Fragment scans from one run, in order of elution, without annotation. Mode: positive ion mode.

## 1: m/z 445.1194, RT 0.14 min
{194.7864: 0.11, 194.8161: 0.14, 194.8628: 0.10, 194.9059: 0.15, 194.9395: 0.10, 194.9877: 0.13, 195.0164: 0.13, 200.2378: 0.21, 322.0230: 0.11, 341.0226: 0.17, 341.0868: 0.48, 343.0531: 0.21, 409.3506: 0.10, 429.0882: 1.00}

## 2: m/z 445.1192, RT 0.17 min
{173.0635: 0.17, 194.7683: 0.10, 194.7887: 0.14, 194.8046: 0.13, 194.8499: 0.11, 194.8943: 0.10, 194.9252: 0.13, 195.0030: 0.11, 200.2391: 0.12, 322.0041: 0.10, 341.1151: 0.47, 343.0610: 0.15, 353.1913: 0.23, 429.0876: 1.00}

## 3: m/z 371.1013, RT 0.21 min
{94.8883: 0.11, 120.0934: 0.13, 194.8118: 0.13, 194.8987: 0.11, 194.9324: 0.17, 195.0121: 0.14, 200.2390: 0.14, 270.2079: 0.17, 322.0206: 0.11, 341.0780: 0.10, 341.1323: 0.49, 343.0541: 0.16, 352.9241: 0.15, 355.0693: 1.00}

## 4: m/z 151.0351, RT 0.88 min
{70.0800: 0.04, 70.0847: 0.08, 70.0902: 0.09, 70.0933: 0.07, 70.0972: 0.09, 70.1036: 0.12, 70.9213: 0.06, 112.0059: 1.00, 130.0166: 0.20, 143.0192: 0.09}

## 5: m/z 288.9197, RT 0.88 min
{70.0976: 0.12, 70.1017: 0.08, 120.1041: 0.09, 169.0945: 0.13, 172.9495: 0.06, 194.8124: 0.16, 194.8719: 0.13, 194.8900: 0.08, 194.9083: 0.07, 194.9338: 0.07, 200.2382: 0.13, 220.9339: 1.00, 228.8844: 0.07, 270.2326: 0.13}

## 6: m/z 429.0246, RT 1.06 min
{194.8548: 0.05, 200.2375: 0.05, 236.9976: 1.00, 270.2132: 0.04, 318.9227: 0.05, 341.0204: 0.06, 341.1561: 0.16, 343.0526: 0.05, 352.9323: 0.05, 359.0281: 0.06, 409.3119: 0.04}

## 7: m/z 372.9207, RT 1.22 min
{120.1072: 0.09, 180.8944: 1.00, 194.7775: 0.11, 194.8955: 0.09, 194.9770: 0.09, 200.2390: 0.08, 252.9699: 0.07, 270.2391: 0.08, 274.9540: 0.63, 341.1294: 0.32, 343.0446: 0.09, 352.9672: 0.10, 354.9108: 0.19, 357.0680: 0.09}

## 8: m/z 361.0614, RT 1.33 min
{169.0353: 1.00, 194.7828: 0.12, 194.8648: 0.13, 194.9290: 0.15, 195.0074: 0.12, 200.2393: 0.14, 226.1180: 0.20, 244.1294: 0.21, 315.1351: 0.16, 341.0817: 0.15, 341.1122: 0.35, 343.0546: 0.12, 343.1978: 0.49, 344.0953: 0.15}

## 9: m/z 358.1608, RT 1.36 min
{120.1033: 0.08, 182.1285: 1.00, 194.7711: 0.08, 194.7897: 0.12, 194.8295: 0.13, 194.8713: 0.12, 194.9344: 0.09, 194.9852: 0.12, 195.0650: 0.10, 200.2417: 0.18, 341.0825: 0.13, 341.1255: 0.31, 341.1714: 0.09, 343.0415: 0.11}

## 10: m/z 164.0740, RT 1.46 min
{54.5893: 0.25, 54.5923: 0.33, 54.6012: 0.33, 54.6042: 0.38, 54.6084: 0.29, 54.6113: 0.25, 54.6186: 0.39, 54.6252: 0.50, 54.6469: 0.25, 54.6658: 0.32, 54.6777: 0.30, 70.1319: 0.29, 85.2828: 0.27, 147.0470: 1.00}

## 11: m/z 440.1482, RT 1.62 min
{120.1005: 0.12, 194.7672: 0.17, 194.8511: 0.16, 194.9615: 0.14, 200.2414: 0.14, 270.2274: 0.16, 306.0510: 0.16, 320.0933: 0.11, 322.0783: 0.11, 341.1062: 0.36, 343.0492: 0.12, 352.9494: 0.13, 409.3397: 0.10, 422.0680: 1.00}

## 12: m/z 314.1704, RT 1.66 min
{120.1044: 0.06, 182.1284: 1.00, 194.7821: 0.05, 194.8237: 0.06, 194.8860: 0.06, 194.9385: 0.07, 199.1192: 0.12, 200.2400: 0.07, 217.1294: 0.10, 270.2397: 0.06}

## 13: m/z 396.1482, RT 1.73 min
{151.0613: 0.15, 194.8145: 0.06, 194.8367: 0.06, 194.8492: 0.05, 194.8894: 0.05, 195.0274: 0.05, 200.2396: 0.07, 270.1982: 0.06, 283.1031: 0.25, 341.1194: 0.17, 343.0383: 0.06, 360.1286: 0.04, 378.1389: 1.00}

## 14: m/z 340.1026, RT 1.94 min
{164.0704: 1.00, 168.0894: 0.05, 190.8796: 0.06, 190.9088: 0.06, 190.9231: 0.06, 190.9901: 0.39, 191.0528: 0.07, 194.8000: 0.06, 194.8446: 0.07, 194.8879: 0.08, 194.9737: 0.05, 194.9952: 0.07, 200.2461: 0.07, 321.9964: 0.06}

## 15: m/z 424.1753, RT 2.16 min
{120.0991: 0.05, 194.7851: 0.05, 194.8459: 0.07, 194.8642: 0.07, 194.9090: 0.06, 194.9885: 0.07, 200.2416: 0.07, 270.2289: 0.05, 285.1465: 0.08, 303.1559: 1.00, 322.2265: 0.05, 341.1544: 0.20, 343.0352: 0.07, 352.9596: 0.05}

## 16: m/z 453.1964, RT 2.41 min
{120.0820: 0.11, 172.9187: 0.10, 194.7874: 0.15, 194.8351: 0.14, 194.8632: 0.13, 194.9050: 0.10, 194.9671: 0.10, 200.2421: 0.14, 227.1023: 1.00, 270.1826: 0.18, 341.0978: 0.50, 343.0290: 0.14, 352.8949: 0.15, 409.2737: 0.17}

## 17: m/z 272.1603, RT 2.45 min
{70.1023: 0.12, 87.8729: 0.07, 168.0849: 0.08, 170.9609: 0.07, 194.7696: 0.14, 194.7995: 0.18, 194.8567: 0.15, 194.8766: 0.10, 194.8990: 0.09, 194.9199: 0.15, 194.9964: 0.11, 200.2424: 0.18, 227.1023: 1.00, 270.1891: 0.09}

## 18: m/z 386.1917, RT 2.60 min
{143.0307: 0.09, 194.7941: 0.09, 194.8166: 0.06, 194.8763: 0.11, 194.9247: 0.07, 194.9513: 0.06, 195.0017: 0.07, 200.2431: 0.13, 210.1598: 1.00, 307.6743: 0.07, 322.1069: 0.07, 341.1476: 0.31, 341.2568: 0.06, 343.0423: 0.10}

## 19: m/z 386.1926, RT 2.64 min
{172.9506: 0.11, 194.7828: 0.17, 194.8153: 0.11, 194.8649: 0.16, 194.9061: 0.16, 194.9886: 0.09, 195.0671: 0.10, 200.2435: 0.20, 210.1596: 1.00, 270.2090: 0.09, 270.2400: 0.10, 322.0239: 0.11, 341.1196: 0.54, 343.0484: 0.17}

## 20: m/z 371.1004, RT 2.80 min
{94.8897: 0.12, 120.0944: 0.13, 168.0940: 0.11, 172.9363: 0.13, 194.7981: 0.17, 194.8467: 0.13, 194.8627: 0.14, 194.9391: 0.15, 200.2437: 0.17, 270.2119: 0.17, 341.1023: 0.51, 343.0486: 0.17, 352.9312: 0.17, 355.0695: 1.00}

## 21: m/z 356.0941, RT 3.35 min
{116.0700: 0.05, 180.0651: 1.00, 180.1027: 0.05, 194.7682: 0.07, 194.7964: 0.06, 194.8304: 0.05, 194.8881: 0.05, 194.9711: 0.05, 200.2436: 0.07, 270.2116: 0.05, 286.0113: 0.06, 341.0895: 0.05, 341.1447: 0.22, 343.0499: 0.06}

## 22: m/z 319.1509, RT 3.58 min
{94.8998: 0.05, 120.1072: 0.09, 142.9377: 0.05, 168.0956: 0.06, 172.9532: 0.06, 194.7954: 0.10, 194.8105: 0.05, 194.8320: 0.07, 194.8551: 0.12, 194.9329: 0.08, 200.2439: 0.13, 223.0934: 1.00, 250.2588: 0.05, 270.2411: 0.12}

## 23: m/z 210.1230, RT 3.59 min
{70.0735: 0.14, 70.0780: 0.18, 70.0898: 0.14, 70.0950: 0.25, 70.1018: 0.15, 151.0863: 0.85, 191.0891: 0.30, 192.0951: 1.00, 193.1013: 0.50, 194.8005: 0.12, 194.8421: 0.11, 194.9248: 0.11, 195.0052: 0.09, 200.2437: 0.17}

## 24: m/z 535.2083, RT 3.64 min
{191.0891: 0.07, 192.0954: 0.26, 193.1016: 0.12, 210.1283: 1.00}

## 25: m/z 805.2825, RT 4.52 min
{270.2269: 0.09, 301.1401: 1.00, 322.0742: 0.08, 341.1452: 0.41, 341.2066: 0.08, 343.0330: 0.15, 348.9167: 0.08, 466.9067: 0.20, 474.9135: 0.08, 571.6055: 0.07, 571.6967: 0.14, 571.7858: 0.14, 631.2212: 0.09, 672.3404: 0.27}

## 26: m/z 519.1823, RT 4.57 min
{143.0280: 0.08, 191.1043: 0.15, 194.7761: 0.08, 194.8064: 0.08, 194.8367: 0.07, 200.2496: 0.09, 233.1142: 0.81, 341.1515: 0.20, 343.0394: 0.07, 343.1512: 1.00, 457.1852: 0.07, 466.9086: 0.11, 501.1728: 0.24, 503.1043: 0.10}

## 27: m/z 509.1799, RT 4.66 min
{189.0881: 1.00, 237.0915: 0.46, 285.1456: 0.20, 333.1491: 0.64, 461.1775: 0.80}

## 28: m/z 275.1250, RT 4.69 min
{165.0882: 1.00, 229.1194: 0.15, 257.1143: 0.32}

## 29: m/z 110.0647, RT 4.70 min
{58.0696: 0.09, 82.0696: 1.00, 100.0801: 0.73}

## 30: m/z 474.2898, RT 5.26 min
{120.1027: 0.06, 194.8014: 0.08, 194.8345: 0.07, 194.8822: 0.08, 200.2539: 0.08, 270.2193: 0.06, 323.1737: 0.05, 341.1604: 0.26, 343.0270: 0.08, 352.9810: 0.06, 409.3696: 0.05, 411.2250: 0.06, 429.2320: 1.00, 466.8996: 0.13}

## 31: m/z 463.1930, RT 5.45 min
{191.1036: 0.36, 194.8019: 0.05, 194.8819: 0.04, 200.2538: 0.06, 287.1612: 1.00, 341.1098: 0.14, 343.0515: 0.05}

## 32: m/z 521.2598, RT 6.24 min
{183.0767: 0.08, 200.2559: 0.12, 229.0816: 0.76, 270.2403: 0.10, 335.1957: 1.00, 341.0317: 0.07, 341.1335: 0.25, 341.1801: 0.16, 343.0627: 0.14, 352.9689: 0.09, 365.2079: 0.26, 389.2060: 0.17, 466.9429: 0.18, 474.8932: 0.06}

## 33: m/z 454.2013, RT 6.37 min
{143.0331: 0.08, 194.7788: 0.05, 194.8595: 0.04, 194.8843: 0.04, 200.2551: 0.07, 278.1746: 1.00, 293.1856: 0.18, 309.1814: 0.10, 329.1482: 0.05, 330.1571: 0.10, 341.1694: 0.21, 343.0479: 0.07}

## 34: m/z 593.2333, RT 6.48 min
{194.7830: 0.09, 194.8620: 0.09, 200.2559: 0.13, 292.1175: 0.49, 303.1696: 0.22, 341.1201: 0.20, 341.1627: 0.23, 343.0473: 0.10, 348.9188: 0.08, 417.2004: 1.00, 466.9229: 0.18, 468.1495: 0.08, 474.9176: 0.11, 572.0610: 0.11}

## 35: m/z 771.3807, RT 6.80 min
{200.2569: 0.20, 321.9223: 0.08, 321.9630: 0.07, 341.1434: 0.44, 343.0509: 0.17, 466.9298: 0.22, 474.9117: 0.14, 571.8044: 0.10, 571.8652: 0.07, 572.0610: 0.23, 595.3482: 1.00, 630.9161: 0.07, 672.3800: 0.30, 683.8729: 0.09}

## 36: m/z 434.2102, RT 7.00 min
{120.1039: 0.05, 194.7735: 0.05, 194.7918: 0.06, 198.0215: 0.36, 199.0250: 0.18, 270.2254: 0.07, 283.1108: 0.62, 284.1140: 1.00, 341.1013: 0.05, 341.1470: 0.21, 343.0340: 0.08, 400.1765: 0.13, 417.2003: 0.12, 418.1870: 0.18}

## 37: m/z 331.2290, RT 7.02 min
{189.1265: 0.06, 206.1173: 0.05, 253.1946: 0.28, 271.2052: 1.00, 277.2142: 0.25, 283.2045: 0.16, 295.2176: 0.37, 313.1798: 0.08, 313.2231: 0.41}

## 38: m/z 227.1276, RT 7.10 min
{70.0451: 0.16, 70.0492: 0.14, 70.0619: 0.25, 70.0662: 0.18, 70.0744: 0.26, 70.0925: 0.19, 70.0988: 0.16, 70.1036: 0.11, 120.0982: 0.12, 191.1078: 0.10, 194.7667: 0.09, 194.7866: 0.14, 194.8174: 0.08, 209.1169: 1.00}

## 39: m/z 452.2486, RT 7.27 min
{168.1002: 0.04, 194.7677: 0.05, 194.8127: 0.07, 194.8929: 0.06, 223.1682: 0.04, 259.1911: 0.09, 341.1403: 0.22, 343.0596: 0.07, 399.1996: 0.16, 408.1946: 1.00, 417.2110: 0.28, 435.2198: 0.09}

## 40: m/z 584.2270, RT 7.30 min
{194.7684: 0.10, 194.7952: 0.06, 194.8241: 0.09, 194.9074: 0.12, 241.0998: 0.11, 307.6828: 0.05, 321.8752: 0.06, 341.1255: 0.30, 343.0558: 0.09, 348.9066: 0.05, 408.1947: 1.00, 466.9348: 0.14, 474.9021: 0.07, 572.1126: 0.19}

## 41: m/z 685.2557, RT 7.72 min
{194.7669: 0.06, 194.7975: 0.11, 270.2238: 0.08, 341.1482: 0.33, 343.0614: 0.12, 352.9451: 0.09, 393.2383: 0.13, 406.1793: 1.00, 466.9416: 0.15, 474.9159: 0.08, 480.3929: 0.07, 571.7034: 0.14, 630.8787: 0.08, 672.3890: 0.22}

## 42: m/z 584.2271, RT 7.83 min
{168.0990: 0.07, 194.8267: 0.05, 278.8949: 0.04, 321.7567: 0.04, 321.8797: 0.04, 341.1245: 0.04, 341.1837: 0.25, 343.0620: 0.10, 408.1947: 1.00, 466.9438: 0.12, 474.9135: 0.07, 571.7518: 0.06, 571.9469: 0.10, 572.1171: 0.07}

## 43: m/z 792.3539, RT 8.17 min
{242.8114: 0.05, 270.2066: 0.06, 321.7166: 0.05, 321.8426: 0.06, 341.1536: 0.30, 343.0724: 0.13, 352.9327: 0.07, 466.9588: 0.15, 474.9055: 0.06, 571.6769: 0.13, 572.0070: 0.08, 606.2737: 1.00, 672.4216: 0.19, 683.8623: 0.09}

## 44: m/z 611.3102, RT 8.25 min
{341.1917: 0.04, 392.1994: 1.00, 436.1896: 0.33, 504.2499: 0.05, 548.2414: 0.76}

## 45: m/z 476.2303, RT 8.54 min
{163.1470: 0.06, 194.7686: 0.10, 194.8004: 0.06, 273.9918: 0.06, 283.1725: 0.83, 300.1989: 1.00, 321.6619: 0.05, 321.7176: 0.06, 341.1960: 0.31, 343.0549: 0.12, 348.9258: 0.06, 353.1812: 0.06, 459.1981: 0.06, 466.9330: 0.18}

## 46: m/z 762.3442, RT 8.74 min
{341.2018: 0.18, 343.0456: 0.05, 466.9224: 0.08, 474.8966: 0.06, 571.6170: 0.04, 571.7626: 0.06, 571.9598: 0.04, 606.2732: 1.00, 672.3623: 0.15, 675.3310: 0.16}

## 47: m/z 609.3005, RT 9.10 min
{341.1825: 0.04, 408.1944: 1.00, 452.1837: 0.22, 564.2366: 0.46}

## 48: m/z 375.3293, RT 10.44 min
{94.9648: 0.04, 143.0345: 0.09, 191.7690: 0.07, 194.7913: 0.07, 194.8390: 0.05, 211.2052: 0.22, 313.2370: 1.00, 321.8238: 0.05, 341.2039: 0.26, 343.0524: 0.08, 348.9284: 0.05}

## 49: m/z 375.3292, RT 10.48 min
{120.1072: 0.04, 143.0348: 0.05, 194.7755: 0.06, 194.8539: 0.06, 211.2052: 0.22, 270.2350: 0.04, 283.2939: 0.04, 313.2368: 1.00, 321.7454: 0.04, 321.8585: 0.05, 341.1586: 0.08, 341.2102: 0.24, 341.2645: 0.04, 343.0406: 0.09}

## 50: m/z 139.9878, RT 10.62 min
{70.0198: 0.19, 70.0239: 0.16, 70.0378: 0.37, 70.0424: 0.20, 70.0460: 0.13, 70.0505: 0.28, 70.0543: 0.18, 70.0740: 0.21, 70.0791: 0.19, 70.0853: 0.19, 70.1022: 0.16, 98.9610: 0.43, 116.9715: 0.31, 126.9672: 1.00}

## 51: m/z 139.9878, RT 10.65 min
{70.0249: 0.20, 70.0299: 0.19, 70.0371: 0.20, 70.0412: 0.24, 70.0462: 0.23, 70.0546: 0.32, 70.0596: 0.20, 70.0743: 0.24, 70.0806: 0.18, 70.0872: 0.12, 98.9609: 0.38, 116.9717: 0.27, 120.0939: 0.15, 126.9671: 1.00}

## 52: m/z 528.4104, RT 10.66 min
{170.9669: 0.06, 270.2214: 0.08, 321.6736: 0.07, 341.2267: 0.30, 341.3198: 0.07, 343.0684: 0.11, 348.9100: 0.05, 352.9373: 0.06, 371.2265: 0.10, 409.3206: 0.07, 466.9547: 0.17, 474.9075: 0.06, 480.3706: 0.05, 511.3836: 1.00}

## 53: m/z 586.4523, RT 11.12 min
{170.9600: 0.08, 334.6517: 0.08, 341.1458: 0.08, 341.1957: 0.49, 341.2428: 0.12, 343.0769: 0.13, 348.8998: 0.09, 353.1716: 0.11, 415.2561: 0.16, 466.9631: 0.20, 467.0944: 0.08, 474.8921: 0.08, 569.4252: 1.00, 572.0752: 0.32}

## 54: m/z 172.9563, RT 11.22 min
{70.0060: 0.10, 70.0137: 0.07, 70.0168: 0.12, 70.0229: 0.16, 70.0323: 0.09, 70.0361: 0.09, 70.0403: 0.07, 70.0509: 0.16, 70.0681: 0.09, 70.0722: 0.12, 70.0762: 0.07, 70.0853: 0.11, 70.9214: 0.07, 131.9294: 1.00}

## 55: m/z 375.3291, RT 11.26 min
{94.9560: 0.04, 143.0259: 0.10, 211.2053: 0.16, 216.1317: 0.05, 279.9194: 0.04, 279.9386: 0.04, 306.8196: 0.04, 307.6676: 0.06, 313.2366: 1.00, 321.8129: 0.05, 341.2398: 0.33, 341.2808: 0.08, 343.0549: 0.14, 348.9560: 0.08}

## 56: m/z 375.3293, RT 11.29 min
{94.8928: 0.08, 120.0987: 0.10, 168.0987: 0.06, 172.9424: 0.07, 211.2047: 0.20, 270.2235: 0.15, 313.2366: 1.00, 341.0691: 0.07, 341.1382: 0.06, 341.2325: 0.27, 341.2756: 0.28, 343.0558: 0.10, 348.9029: 0.11, 352.9421: 0.13}

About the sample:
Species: Homo sapiens
Acquired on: LTQ Orbitrap
Study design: Postprandial urine metabolomics in a randomized, single-blinded, two-arm trial of bilberry (Vaccinium myrtillus) and blueberry (Vaccinium corymbosum) supplements. Urine was collected at baseline and several times after intake to follow metabolite kinetics. The data were used to test feature-based molecular networking with nutrition-specific spectral libraries.
Method: positive ionization, DDA, LTQ Orbitrap
Treatment: blueberry (Vaccinium corymbosum) supplement
Time: 48 h
Material: urine
Dataset: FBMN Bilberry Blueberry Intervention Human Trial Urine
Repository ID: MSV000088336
